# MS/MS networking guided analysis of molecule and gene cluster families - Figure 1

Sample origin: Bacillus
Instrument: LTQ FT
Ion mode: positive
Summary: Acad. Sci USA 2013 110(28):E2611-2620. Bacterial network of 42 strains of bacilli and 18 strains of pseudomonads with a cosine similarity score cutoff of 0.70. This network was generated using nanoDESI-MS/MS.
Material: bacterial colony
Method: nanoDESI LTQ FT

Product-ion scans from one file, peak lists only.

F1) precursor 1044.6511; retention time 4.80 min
391.420 / 18; 463.415 / 38; 481.570 / 7; 594.438 / 26; 657.475 / 6; 693.434 / 16; 694.518 / 5; 707.440 / 61; 708.490 / 21; 728.615 / 20; 729.679 / 8; 800.559 / 73; 801.592 / 26; 814.592 / 15; 815.678 / 7; 818.638 / 12; 901.579 / 5; 931.525 / 33; 932.685 / 13; 945.659 / 12; 946.700 / 7; 972.632 / 21; 973.709 / 13; 1008.615 / 17; 1016.755 / 9; 1025.615 / 7; 1026.633 / 100; 1027.692 / 24

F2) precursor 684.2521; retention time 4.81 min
344.155 / 21; 353.277 / 26; 434.336 / 100; 441.247 / 22; 463.489 / 15; 514.245 / 15; 515.305 / 21; 523.309 / 21; 524.246 / 17; 539.241 / 17; 556.076 / 16; 557.305 / 16; 565.147 / 22; 566.290 / 24; 571.352 / 21; 596.330 / 24; 611.211 / 23; 624.998 / 36; 626.148 / 22; 627.311 / 24; 642.187 / 37; 643.315 / 15; 655.501 / 15; 663.326 / 19; 667.209 / 78; 668.240 / 95; 669.309 / 73; 677.138 / 16

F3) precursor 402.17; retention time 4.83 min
214.046 / 9; 283.239 / 10; 288.108 / 8; 301.144 / 19; 303.216 / 9; 305.086 / 17; 313.094 / 11; 328.931 / 10; 337.266 / 9; 338.913 / 12; 340.656 / 11; 341.275 / 20; 342.130 / 19; 343.118 / 12; 347.333 / 11; 355.405 / 12; 356.154 / 10; 357.253 / 27; 358.225 / 19; 359.179 / 23; 365.298 / 13; 371.930 / 8; 373.045 / 14; 374.293 / 15; 383.136 / 100; 384.239 / 85; 385.208 / 48; 386.273 / 13

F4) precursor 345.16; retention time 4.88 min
118.061 / 35; 175.126 / 8; 180.185 / 11; 183.123 / 14; 197.132 / 8; 203.148 / 7; 213.218 / 10; 227.193 / 11; 228.179 / 27; 245.215 / 8; 246.171 / 7; 255.143 / 40; 256.070 / 17; 257.239 / 11; 264.066 / 100; 264.727 / 31; 272.140 / 15; 284.250 / 8; 285.165 / 18; 286.219 / 7; 298.345 / 9; 299.246 / 6; 300.244 / 14; 301.308 / 7; 308.354 / 8; 326.206 / 51; 327.265 / 69; 328.273 / 18

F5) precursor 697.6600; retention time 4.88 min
476.449 / 18; 524.532 / 12; 525.241 / 16; 526.188 / 16; 527.200 / 80; 528.320 / 16; 534.247 / 22; 535.154 / 19; 549.276 / 21; 550.173 / 25; 551.243 / 16; 576.181 / 100; 577.184 / 58; 578.308 / 30; 606.122 / 13; 607.075 / 12; 624.094 / 11; 635.543 / 10; 636.227 / 68; 637.229 / 51; 638.297 / 33; 652.335 / 22; 653.339 / 21; 654.384 / 12; 666.239 / 11; 678.271 / 39; 679.320 / 41; 680.256 / 30

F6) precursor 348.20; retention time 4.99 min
128.946 / 10; 136.123 / 15; 185.163 / 45; 219.168 / 8; 227.134 / 18; 230.236 / 7; 232.296 / 11; 233.121 / 8; 257.240 / 31; 258.196 / 12; 259.208 / 13; 272.113 / 13; 273.117 / 11; 282.310 / 7; 286.250 / 8; 287.149 / 16; 288.163 / 9; 301.262 / 8; 302.191 / 9; 303.173 / 13; 304.325 / 8; 311.309 / 10; 312.240 / 8; 317.361 / 11; 326.290 / 8; 329.169 / 100; 330.195 / 53; 331.187 / 16

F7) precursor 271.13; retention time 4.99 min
136.156 / 7; 165.129 / 6; 182.101 / 100; 200.125 / 63; 207.142 / 5; 211.224 / 15; 212.241 / 4; 225.161 / 8; 252.157 / 4; 253.196 / 25; 254.211 / 7

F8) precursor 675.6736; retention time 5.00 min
407.117 / 100; 408.169 / 36; 409.162 / 19; 466.891 / 72; 467.988 / 40; 503.589 / 15; 512.189 / 15; 513.247 / 18; 527.155 / 82; 528.194 / 53; 529.246 / 21; 554.296 / 15; 555.208 / 30; 556.192 / 17; 561.260 / 17; 584.288 / 18; 602.112 / 19; 612.412 / 16; 613.464 / 16; 614.220 / 35; 615.340 / 32; 630.431 / 40; 631.529 / 33; 632.377 / 19; 656.250 / 69; 657.285 / 95; 658.304 / 55; 665.714 / 21

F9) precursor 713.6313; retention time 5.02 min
527.276 / 33; 534.176 / 46; 535.296 / 53; 536.350 / 18; 542.697 / 25; 543.549 / 24; 551.190 / 36; 552.143 / 22; 553.248 / 31; 567.251 / 29; 582.157 / 18; 592.288 / 20; 593.153 / 36; 594.111 / 26; 595.174 / 25; 623.317 / 24; 640.385 / 17; 641.401 / 17; 653.022 / 58; 654.233 / 41; 655.186 / 34; 670.157 / 42; 684.217 / 26; 695.230 / 90; 696.237 / 100; 697.239 / 68; 698.222 / 30; 704.183 / 18

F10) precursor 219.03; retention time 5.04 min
148.190 / 7; 159.102 / 8; 173.198 / 18; 174.215 / 16; 175.191 / 23; 176.123 / 3; 182.180 / 5; 183.011 / 4; 188.180 / 3; 197.813 / 9; 200.112 / 100; 201.106 / 68; 202.111 / 6; 210.141 / 5

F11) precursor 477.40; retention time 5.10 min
302.148 / 14; 305.235 / 51; 329.095 / 15; 349.375 / 15; 362.045 / 18; 363.136 / 31; 364.123 / 22; 365.330 / 24; 378.435 / 16; 387.245 / 36; 388.138 / 18; 404.438 / 20; 405.331 / 22; 406.362 / 18; 416.236 / 32; 417.206 / 26; 418.267 / 20; 419.317 / 15; 431.318 / 17; 432.259 / 47; 433.300 / 29; 434.226 / 39; 447.318 / 29; 448.451 / 20; 458.239 / 59; 459.218 / 95; 460.279 / 100; 467.659 / 21

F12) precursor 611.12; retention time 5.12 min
367.155 / 9; 445.225 / 9; 449.203 / 17; 480.441 / 9; 481.318 / 9; 482.290 / 16; 490.164 / 15; 491.248 / 19; 495.314 / 22; 496.400 / 12; 497.423 / 19; 509.267 / 11; 529.073 / 9; 536.515 / 15; 537.539 / 9; 548.435 / 9; 549.549 / 12; 550.258 / 19; 551.210 / 9; 566.305 / 32; 567.207 / 11; 574.252 / 15; 580.337 / 11; 592.257 / 100; 593.337 / 56; 594.298 / 18; 601.136 / 36; 602.297 / 11

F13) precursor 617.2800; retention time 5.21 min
454.369 / 20; 455.280 / 14; 469.373 / 10; 470.485 / 13; 479.338 / 11; 485.359 / 16; 487.193 / 12; 488.174 / 11; 496.321 / 13; 497.329 / 12; 499.358 / 14; 501.347 / 11; 502.351 / 11; 503.421 / 16; 517.218 / 19; 526.425 / 13; 527.367 / 12; 554.366 / 15; 556.181 / 15; 557.238 / 30; 572.421 / 29; 580.278 / 21; 586.213 / 21; 598.250 / 100; 599.219 / 74; 600.262 / 27; 607.265 / 40; 608.207 / 12

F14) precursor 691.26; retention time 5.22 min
347.067 / 24; 348.133 / 26; 349.222 / 10; 365.308 / 13; 366.233 / 12; 423.190 / 18; 467.177 / 9; 509.367 / 24; 510.277 / 64; 511.206 / 27; 512.194 / 57; 519.761 / 8; 527.104 / 39; 528.268 / 84; 529.321 / 21; 530.208 / 8; 570.302 / 31; 571.269 / 8; 600.401 / 8; 601.465 / 7; 616.941 / 7; 629.339 / 10; 630.270 / 77; 631.299 / 29; 655.523 / 7; 672.280 / 100; 673.339 / 51; 674.347 / 20

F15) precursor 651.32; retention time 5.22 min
423.228 / 17; 471.403 / 15; 488.339 / 22; 503.142 / 17; 504.258 / 17; 505.417 / 14; 521.342 / 22; 523.343 / 18; 530.319 / 21; 531.368 / 23; 535.342 / 16; 537.405 / 31; 538.372 / 18; 551.122 / 16; 561.207 / 22; 566.885 / 18; 577.181 / 17; 588.494 / 17; 590.232 / 34; 591.280 / 38; 592.263 / 19; 605.324 / 19; 606.314 / 31; 607.352 / 25; 614.494 / 18; 632.283 / 98; 633.302 / 100; 634.339 / 44

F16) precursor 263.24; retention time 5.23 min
116.086 / 29; 118.100 / 100; 120.122 / 7; 127.083 / 7; 129.133 / 12; 145.120 / 33; 146.156 / 14; 147.154 / 6; 150.168 / 7; 166.130 / 14; 173.083 / 16; 175.071 / 18; 190.195 / 6; 203.146 / 10; 204.157 / 9; 205.251 / 9; 216.269 / 20; 217.236 / 32; 226.209 / 17; 232.070 / 6; 233.261 / 10; 234.117 / 7; 244.129 / 92; 245.166 / 96; 246.127 / 18; 253.045 / 8; 253.959 / 16; 255.059 / 7

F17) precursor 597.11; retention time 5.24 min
287.243 / 16; 310.242 / 63; 344.314 / 17; 345.191 / 22; 353.282 / 16; 367.230 / 20; 425.339 / 13; 426.153 / 26; 434.254 / 20; 435.299 / 19; 464.206 / 12; 465.291 / 13; 477.266 / 23; 481.315 / 13; 482.375 / 14; 483.284 / 35; 506.223 / 30; 507.245 / 20; 515.095 / 23; 516.053 / 34; 537.502 / 15; 552.393 / 15; 553.310 / 17; 578.308 / 100; 579.340 / 67; 580.383 / 20; 587.070 / 24; 588.004 / 24

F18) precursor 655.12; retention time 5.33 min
483.290 / 8; 492.201 / 13; 507.300 / 10; 509.347 / 15; 510.211 / 33; 523.381 / 18; 527.427 / 10; 534.302 / 10; 539.521 / 13; 541.352 / 10; 564.337 / 9; 582.154 / 12; 583.381 / 15; 592.436 / 12; 593.434 / 8; 594.479 / 16; 595.529 / 31; 596.376 / 72; 597.328 / 17; 610.403 / 17; 611.328 / 9; 618.346 / 10; 624.196 / 20; 636.331 / 100; 637.318 / 67; 638.271 / 22; 645.059 / 29; 646.288 / 8

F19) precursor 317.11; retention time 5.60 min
116.072 / 5; 129.169 / 5; 147.148 / 4; 162.165 / 5; 180.181 / 73; 185.240 / 9; 199.184 / 4; 202.137 / 4; 203.213 / 12; 217.123 / 8; 226.192 / 12; 227.202 / 9; 228.070 / 9; 256.208 / 9; 257.251 / 7; 258.285 / 4; 259.260 / 8; 270.154 / 6; 272.181 / 100; 273.223 / 5; 274.239 / 4; 280.127 / 9; 281.101 / 17; 298.129 / 70; 299.149 / 46; 300.135 / 19; 307.192 / 15; 307.800 / 25

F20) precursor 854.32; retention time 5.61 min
301.306 / 27; 509.199 / 21; 510.211 / 35; 511.233 / 45; 528.250 / 25; 529.318 / 28; 552.612 / 26; 671.282 / 15; 672.191 / 27; 673.289 / 84; 674.134 / 28; 689.307 / 24; 690.352 / 44; 691.319 / 100; 692.294 / 30; 707.255 / 16; 724.533 / 14; 733.302 / 24; 779.439 / 18; 780.393 / 15; 793.226 / 93; 794.276 / 43; 809.401 / 16; 817.513 / 14; 834.662 / 15; 835.379 / 73; 836.350 / 81; 837.339 / 21

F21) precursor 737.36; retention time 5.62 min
527.401 / 12; 573.732 / 12; 575.266 / 14; 588.639 / 14; 589.619 / 14; 590.398 / 14; 607.398 / 12; 608.344 / 16; 616.244 / 27; 617.133 / 17; 621.305 / 13; 622.285 / 11; 623.393 / 13; 647.303 / 15; 662.943 / 16; 676.333 / 20; 677.206 / 18; 691.354 / 11; 692.291 / 24; 693.439 / 24; 700.430 / 12; 701.369 / 13; 706.051 / 14; 718.291 / 100; 719.375 / 93; 720.413 / 20; 727.335 / 30; 728.201 / 15

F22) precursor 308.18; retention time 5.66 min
144.007 / 4; 164.031 / 6; 175.217 / 9; 195.178 / 6; 216.162 / 4; 217.195 / 6; 218.141 / 9; 219.200 / 7; 234.289 / 6; 242.046 / 4; 245.070 / 5; 247.067 / 9; 248.185 / 6; 249.243 / 3; 261.246 / 10; 262.285 / 8; 263.127 / 15; 264.182 / 100; 265.224 / 4; 272.165 / 35; 273.194 / 5; 278.305 / 5; 289.149 / 32; 290.215 / 62; 291.135 / 33; 298.181 / 8; 299.042 / 18; 299.899 / 12

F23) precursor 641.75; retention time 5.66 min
365.280 / 14; 467.254 / 71; 468.361 / 17; 479.329 / 13; 492.184 / 16; 494.390 / 14; 511.241 / 18; 512.271 / 14; 513.374 / 12; 521.171 / 13; 525.376 / 21; 526.317 / 15; 527.281 / 24; 528.340 / 12; 540.401 / 11; 578.360 / 27; 581.187 / 12; 582.203 / 12; 596.244 / 38; 597.310 / 31; 598.325 / 14; 604.378 / 14; 610.567 / 13; 611.557 / 13; 622.364 / 100; 623.400 / 81; 624.399 / 37; 632.180 / 38

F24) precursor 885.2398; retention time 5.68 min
543.743 / 30; 544.469 / 21; 623.313 / 14; 625.528 / 18; 645.352 / 21; 706.275 / 14; 707.183 / 15; 723.437 / 14; 724.500 / 15; 738.439 / 22; 739.399 / 19; 740.208 / 16; 754.528 / 14; 765.150 / 14; 766.193 / 25; 771.654 / 20; 787.450 / 25; 812.318 / 15; 824.890 / 14; 826.445 / 25; 841.305 / 16; 842.420 / 28; 850.480 / 17; 855.407 / 16; 867.480 / 62; 868.381 / 86; 869.390 / 100; 870.694 / 18

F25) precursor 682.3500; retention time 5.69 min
510.391 / 19; 519.305 / 17; 527.290 / 17; 534.163 / 41; 535.177 / 24; 536.266 / 17; 550.283 / 14; 561.224 / 15; 562.283 / 20; 566.482 / 26; 567.428 / 12; 568.408 / 20; 581.589 / 15; 591.066 / 16; 592.091 / 18; 621.310 / 20; 622.159 / 34; 623.177 / 12; 637.289 / 31; 638.357 / 17; 639.154 / 16; 645.307 / 19; 646.344 / 12; 654.172 / 11; 663.241 / 100; 664.174 / 83; 665.360 / 22; 672.237 / 27

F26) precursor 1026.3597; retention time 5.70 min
524.225 / 4; 685.352 / 6; 705.302 / 11; 753.403 / 7; 813.508 / 6; 847.645 / 5; 849.302 / 11; 867.170 / 53; 880.423 / 7; 896.483 / 9; 898.585 / 5; 909.279 / 7; 941.292 / 5; 954.838 / 6; 965.309 / 5; 967.240 / 7; 969.360 / 100; 983.234 / 6; 984.319 / 6; 991.487 / 6; 997.083 / 6; 998.320 / 6; 1005.212 / 5; 1007.351 / 5; 1009.475 / 47; 1010.376 / 50; 1011.364 / 13; 1012.868 / 5

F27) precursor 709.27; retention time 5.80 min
365.163 / 100; 366.143 / 96; 367.229 / 14; 423.148 / 5; 527.261 / 4; 528.350 / 10; 529.237 / 8; 537.784 / 6; 543.316 / 6; 547.269 / 4; 560.171 / 3; 562.174 / 5; 588.202 / 6; 589.146 / 4; 592.337 / 4; 593.403 / 5; 619.195 / 4; 647.928 / 6; 648.980 / 6; 662.096 / 3; 664.227 / 5; 665.278 / 4; 672.524 / 5; 689.528 / 4; 690.410 / 22; 691.376 / 14; 692.347 / 8; 698.801 / 4

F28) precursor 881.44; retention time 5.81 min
538.174 / 11; 566.399 / 11; 598.242 / 11; 608.291 / 12; 619.469 / 41; 658.297 / 59; 659.272 / 10; 689.358 / 16; 700.198 / 42; 718.276 / 15; 734.284 / 12; 752.451 / 10; 760.169 / 27; 761.251 / 12; 763.588 / 10; 765.455 / 10; 789.381 / 80; 819.445 / 12; 820.171 / 18; 835.432 / 10; 836.400 / 21; 837.465 / 20; 844.290 / 10; 845.331 / 10; 850.213 / 10; 862.368 / 64; 863.412 / 100; 864.449 / 21

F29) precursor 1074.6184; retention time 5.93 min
479.302 / 15; 480.305 / 9; 610.498 / 9; 611.482 / 8; 723.493 / 47; 724.531 / 52; 725.489 / 27; 733.621 / 7; 758.600 / 9; 759.588 / 16; 760.581 / 8; 830.529 / 60; 831.522 / 100; 832.540 / 44; 833.525 / 6; 961.560 / 15; 962.604 / 32; 963.599 / 17; 976.674 / 6; 977.669 / 7; 1002.775 / 8; 1003.750 / 17; 1004.650 / 13; 1047.664 / 14; 1048.662 / 8; 1056.827 / 13; 1057.671 / 38; 1058.677 / 23

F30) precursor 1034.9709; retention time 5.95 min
696.554 / 9; 709.470 / 12; 710.492 / 26; 711.418 / 14; 788.734 / 14; 789.611 / 30; 802.572 / 12; 803.494 / 39; 804.525 / 22; 872.525 / 11; 905.726 / 9; 918.007 / 11; 920.534 / 11; 934.697 / 12; 935.626 / 19; 936.804 / 12; 944.356 / 11; 961.753 / 17; 989.672 / 15; 990.450 / 13; 997.539 / 17; 998.607 / 13; 1005.525 / 14; 1006.684 / 15; 1015.010 / 13; 1015.647 / 100; 1016.623 / 75; 1017.580 / 16

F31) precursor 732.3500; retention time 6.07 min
389.171 / 12; 407.253 / 14; 509.380 / 11; 527.349 / 15; 551.088 / 13; 552.153 / 13; 567.036 / 12; 569.252 / 24; 570.362 / 20; 584.272 / 14; 585.277 / 14; 601.239 / 10; 604.436 / 14; 611.241 / 16; 612.343 / 21; 616.340 / 13; 617.332 / 10; 670.579 / 11; 671.277 / 32; 672.234 / 15; 686.387 / 11; 687.346 / 21; 688.479 / 18; 696.358 / 17; 713.276 / 77; 714.284 / 100; 715.435 / 43; 722.718 / 10

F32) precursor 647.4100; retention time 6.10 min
448.204 / 10; 484.211 / 15; 485.257 / 11; 497.376 / 9; 499.267 / 10; 500.389 / 11; 517.318 / 14; 518.292 / 11; 526.255 / 16; 527.337 / 33; 529.344 / 11; 531.459 / 18; 532.178 / 11; 533.408 / 14; 558.264 / 10; 563.771 / 9; 574.443 / 9; 586.137 / 16; 587.199 / 12; 588.180 / 23; 602.375 / 33; 603.436 / 13; 610.353 / 20; 611.336 / 16; 628.290 / 100; 629.259 / 88; 630.195 / 26; 637.387 / 28

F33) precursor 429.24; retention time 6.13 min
203.225 / 12; 249.227 / 14; 266.260 / 12; 267.154 / 11; 296.196 / 18; 329.207 / 11; 338.373 / 21; 339.246 / 23; 340.217 / 18; 341.234 / 19; 345.226 / 14; 347.396 / 14; 354.300 / 21; 362.259 / 11; 368.195 / 14; 369.129 / 15; 382.096 / 13; 383.151 / 14; 384.445 / 26; 392.294 / 11; 393.259 / 14; 398.363 / 11; 410.251 / 100; 411.302 / 93; 412.240 / 27; 419.212 / 40; 420.116 / 34; 420.792 / 12

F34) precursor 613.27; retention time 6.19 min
396.288 / 11; 450.217 / 19; 451.272 / 9; 465.367 / 13; 466.284 / 11; 467.446 / 9; 480.315 / 13; 482.325 / 9; 483.566 / 11; 492.347 / 10; 497.275 / 17; 499.031 / 14; 523.456 / 10; 538.349 / 12; 541.328 / 12; 546.365 / 9; 552.369 / 15; 555.309 / 15; 568.292 / 24; 569.317 / 14; 576.275 / 12; 577.327 / 10; 582.401 / 10; 594.290 / 100; 595.298 / 67; 596.327 / 34; 602.873 / 11; 603.649 / 30

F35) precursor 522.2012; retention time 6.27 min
180.168 / 63; 331.283 / 20; 400.872 / 43; 410.271 / 25; 431.066 / 18; 432.179 / 23; 447.164 / 23; 448.165 / 25; 449.423 / 29; 458.938 / 19; 461.145 / 39; 462.172 / 35; 464.981 / 20; 466.438 / 57; 477.346 / 25; 478.180 / 40; 479.203 / 24; 486.478 / 21; 491.086 / 22; 492.342 / 32; 493.323 / 22; 503.135 / 59; 504.140 / 100; 505.224 / 81; 511.723 / 29; 512.585 / 29; 513.816 / 48; 514.588 / 36

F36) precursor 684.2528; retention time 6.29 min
243.298 / 18; 341.420 / 17; 455.304 / 17; 456.456 / 17; 504.191 / 20; 505.174 / 67; 513.088 / 16; 527.309 / 35; 537.048 / 32; 538.401 / 18; 549.560 / 21; 550.507 / 18; 552.319 / 18; 554.413 / 23; 555.501 / 24; 556.377 / 17; 561.380 / 19; 564.236 / 19; 565.363 / 17; 567.442 / 18; 568.470 / 22; 584.038 / 19; 623.260 / 25; 639.449 / 23; 648.347 / 21; 665.336 / 76; 666.333 / 100; 667.306 / 65

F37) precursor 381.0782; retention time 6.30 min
180.081 / 5; 202.211 / 100; 210.181 / 6; 234.169 / 6; 249.259 / 5; 290.237 / 7; 291.166 / 10; 292.280 / 8; 293.175 / 9; 321.316 / 5; 335.282 / 5; 336.294 / 7; 344.217 / 4; 362.202 / 25; 363.097 / 22; 364.363 / 8; 371.230 / 4; 372.231 / 15; 372.970 / 3

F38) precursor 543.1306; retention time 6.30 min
285.304 / 18; 301.238 / 20; 363.183 / 36; 364.299 / 15; 366.178 / 15; 380.305 / 26; 381.233 / 22; 384.702 / 15; 393.844 / 16; 414.271 / 12; 424.900 / 13; 443.353 / 19; 452.289 / 23; 453.297 / 18; 455.414 / 13; 482.093 / 25; 483.312 / 20; 485.068 / 13; 506.199 / 13; 507.293 / 16; 508.487 / 22; 513.791 / 13; 524.315 / 100; 525.219 / 89; 526.382 / 45; 532.836 / 23; 533.726 / 28; 541.550 / 15

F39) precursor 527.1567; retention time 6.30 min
185.173 / 3; 305.197 / 4; 347.376 / 90; 348.357 / 5; 365.320 / 100; 366.182 / 7; 407.176 / 4; 467.232 / 45; 468.222 / 7; 509.228 / 20

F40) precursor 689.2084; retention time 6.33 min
347.269 / 32; 365.176 / 27; 366.268 / 4; 467.261 / 9; 509.196 / 71; 510.187 / 15; 516.682 / 18; 517.438 / 10; 527.240 / 100; 528.305 / 17; 569.233 / 8; 570.334 / 4; 599.357 / 4; 629.265 / 60; 630.365 / 14; 670.594 / 7; 671.376 / 21; 672.334 / 8

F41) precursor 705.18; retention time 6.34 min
483.197 / 20; 525.120 / 25; 534.059 / 29; 543.172 / 80; 544.160 / 30; 558.178 / 25; 574.592 / 14; 585.243 / 26; 590.432 / 18; 591.425 / 17; 604.361 / 14; 614.362 / 17; 631.086 / 27; 643.267 / 14; 644.042 / 27; 645.315 / 95; 646.280 / 17; 660.304 / 21; 661.487 / 37; 668.287 / 18; 669.429 / 15; 675.445 / 20; 685.604 / 49; 686.354 / 82; 687.335 / 100; 688.317 / 46; 695.403 / 19; 696.183 / 16

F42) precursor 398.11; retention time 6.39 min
140.035 / 13; 218.236 / 14; 219.243 / 11; 236.113 / 15; 251.144 / 15; 269.254 / 11; 284.228 / 11; 286.184 / 12; 307.192 / 30; 308.307 / 25; 309.226 / 26; 310.309 / 11; 327.281 / 10; 336.401 / 19; 338.319 / 19; 351.189 / 18; 352.330 / 12; 353.169 / 24; 353.914 / 18; 355.031 / 10; 362.285 / 11; 379.218 / 96; 380.259 / 100; 381.214 / 38; 382.124 / 11; 388.059 / 24; 389.104 / 30; 389.925 / 14

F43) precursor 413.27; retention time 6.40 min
291.072 / 13; 292.133 / 25; 293.232 / 16; 298.373 / 11; 299.304 / 12; 301.250 / 100; 311.144 / 33; 322.185 / 30; 323.240 / 18; 330.174 / 92; 331.221 / 18; 340.347 / 12; 346.300 / 15; 350.287 / 14; 352.168 / 74; 353.156 / 50; 354.194 / 13; 366.112 / 16; 367.234 / 16; 368.145 / 18; 369.251 / 18; 376.219 / 12; 377.266 / 14; 382.198 / 14; 394.276 / 93; 395.227 / 90; 396.332 / 55; 403.493 / 28

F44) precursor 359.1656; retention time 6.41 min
118.134 / 25; 175.221 / 14; 181.077 / 16; 214.146 / 32; 229.145 / 23; 230.024 / 23; 243.998 / 32; 245.203 / 22; 246.282 / 20; 263.300 / 14; 271.197 / 36; 272.231 / 29; 281.219 / 18; 301.170 / 23; 302.245 / 16; 315.213 / 11; 316.213 / 13; 325.310 / 18; 326.279 / 18; 327.223 / 13; 330.215 / 14; 331.172 / 11; 342.251 / 56; 343.223 / 100; 344.300 / 78; 345.314 / 14; 352.308 / 38; 353.302 / 11

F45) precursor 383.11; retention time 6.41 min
140.169 / 19; 202.149 / 85; 203.206 / 100; 250.074 / 38; 252.192 / 10; 254.247 / 12; 266.151 / 10; 267.190 / 13; 268.156 / 22; 269.241 / 14; 285.172 / 12; 292.319 / 13; 293.239 / 38; 294.178 / 15; 295.182 / 19; 311.293 / 15; 322.151 / 16; 323.164 / 11; 329.298 / 9; 336.215 / 12; 337.181 / 16; 364.221 / 82; 365.204 / 67; 366.113 / 47; 369.379 / 10; 373.095 / 24; 374.002 / 18; 374.915 / 28

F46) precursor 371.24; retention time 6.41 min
240.208 / 4; 241.132 / 10; 242.094 / 4; 254.214 / 100; 257.162 / 3; 280.293 / 4; 281.265 / 12; 297.277 / 6; 326.399 / 5; 352.238 / 16; 353.189 / 27; 354.219 / 11; 362.236 / 6

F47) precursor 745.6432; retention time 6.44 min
421.168 / 12; 509.369 / 14; 523.229 / 11; 527.280 / 21; 552.671 / 18; 579.242 / 13; 581.732 / 11; 582.557 / 14; 583.268 / 29; 598.213 / 13; 614.397 / 13; 615.429 / 15; 629.343 / 16; 630.456 / 13; 671.122 / 17; 682.371 / 14; 684.234 / 16; 685.127 / 14; 687.185 / 11; 700.287 / 36; 701.215 / 14; 702.257 / 21; 708.465 / 17; 714.637 / 12; 726.336 / 91; 727.265 / 100; 728.294 / 44; 735.825 / 28

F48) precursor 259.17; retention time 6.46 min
129.070 / 22; 140.059 / 100; 141.045 / 93; 142.174 / 10; 144.156 / 8; 155.193 / 4; 168.105 / 4; 169.164 / 8; 170.213 / 4; 171.216 / 10; 177.137 / 4; 185.238 / 4; 187.192 / 4; 197.237 / 7; 198.222 / 4; 199.183 / 16; 212.139 / 5; 213.153 / 23; 214.151 / 41; 215.146 / 14; 222.172 / 18; 223.103 / 13; 240.133 / 81; 241.200 / 94; 242.194 / 34; 243.100 / 4; 250.215 / 7; 250.834 / 8

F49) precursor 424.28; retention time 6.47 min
237.075 / 23; 244.223 / 14; 245.048 / 17; 266.202 / 12; 277.251 / 11; 304.150 / 10; 310.261 / 12; 333.158 / 26; 334.204 / 15; 335.104 / 14; 339.415 / 15; 362.279 / 10; 363.358 / 17; 364.303 / 11; 365.278 / 56; 366.237 / 15; 378.220 / 14; 379.135 / 12; 380.118 / 16; 387.169 / 28; 388.266 / 11; 394.147 / 12; 405.232 / 100; 406.213 / 80; 407.186 / 50; 414.166 / 34; 415.064 / 29; 415.860 / 11

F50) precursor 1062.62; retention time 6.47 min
479.429 / 12; 480.412 / 15; 610.526 / 11; 611.443 / 8; 709.418 / 18; 710.512 / 27; 711.602 / 8; 719.528 / 8; 723.384 / 24; 724.411 / 52; 725.518 / 25; 744.646 / 12; 745.702 / 18; 816.550 / 41; 817.520 / 100; 818.520 / 31; 831.544 / 20; 947.745 / 20; 948.641 / 43; 949.715 / 26; 963.736 / 14; 989.633 / 38; 990.772 / 21; 1025.721 / 11; 1033.628 / 31; 1034.749 / 10; 1043.550 / 67; 1044.461 / 21

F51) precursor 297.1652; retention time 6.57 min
136.131 / 18; 140.162 / 27; 156.054 / 9; 164.214 / 16; 182.176 / 9; 197.216 / 7; 206.264 / 12; 208.150 / 21; 209.161 / 13; 211.185 / 8; 225.175 / 62; 226.077 / 35; 227.173 / 8; 230.163 / 13; 236.219 / 21; 237.207 / 16; 250.233 / 23; 251.246 / 26; 252.203 / 25; 253.197 / 15; 260.163 / 18; 261.181 / 20; 266.220 / 15; 268.338 / 10; 274.097 / 8; 278.183 / 80; 279.188 / 100; 280.184 / 32
